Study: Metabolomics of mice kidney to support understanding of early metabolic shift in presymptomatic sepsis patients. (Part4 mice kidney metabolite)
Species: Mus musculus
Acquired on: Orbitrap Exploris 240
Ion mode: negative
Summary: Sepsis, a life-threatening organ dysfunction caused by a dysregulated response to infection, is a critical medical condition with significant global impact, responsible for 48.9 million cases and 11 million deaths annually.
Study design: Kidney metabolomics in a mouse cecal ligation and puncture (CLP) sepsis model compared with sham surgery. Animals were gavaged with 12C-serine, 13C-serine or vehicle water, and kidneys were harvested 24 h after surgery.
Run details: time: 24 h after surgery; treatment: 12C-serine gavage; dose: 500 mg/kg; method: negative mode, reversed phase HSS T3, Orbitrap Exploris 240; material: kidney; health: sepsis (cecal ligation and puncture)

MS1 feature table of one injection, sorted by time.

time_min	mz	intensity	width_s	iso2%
5.79	471.294	3.2e5	3	-
5.79	498.246	2.7e5	3	-
5.79	290.115	2.4e5	3	-
5.79	403.183	1.4e5	3	-
5.79	410.204	1.0e5	3	-
5.79	304.996	8.8e4	3	-
5.80	527.110	6.0e5	3	-
5.80	526.102	5.5e5	3	-
5.80	343.976	4.9e5	3	70
5.80	477.257	4.5e5	3	-
5.80	318.029	4.2e5	3	7
5.80	281.099	3.9e5	3	-
5.80	308.988	3.7e5	4	-
5.80	272.023	3.7e5	3	-
5.80	254.080	3.6e5	3	-
5.80	445.200	3.6e5	3	-
5.80	342.968	3.6e5	5	-
5.80	162.982	2.9e5	10	-
5.80	459.196	2.7e5	3	-
5.80	301.026	2.6e5	3	-
5.80	421.209	2.4e5	3	-
5.80	529.107	2.3e5	3	-
5.80	344.965	2.3e5	4	-
5.80	146.082	2.1e5	3	-
5.80	530.168	2.1e5	3	-
5.80	286.091	1.9e5	3	-
5.80	461.172	1.8e5	3	-
5.80	288.157	1.8e5	3	-
5.80	244.100	1.8e5	3	-
5.80	380.182	1.7e5	4	-
5.80	219.101	1.7e5	3	-
5.80	566.145	1.6e5	3	-
5.80	288.067	1.6e5	4	-
5.80	256.077	1.5e5	3	-
5.80	417.953	1.3e5	3	-
5.80	313.026	1.3e5	3	-
5.80	749.279	1.3e5	3	-
5.80	488.130	1.0e5	3	-
5.80	719.851	1.0e5	3	-
5.80	354.078	9.6e4	3	-
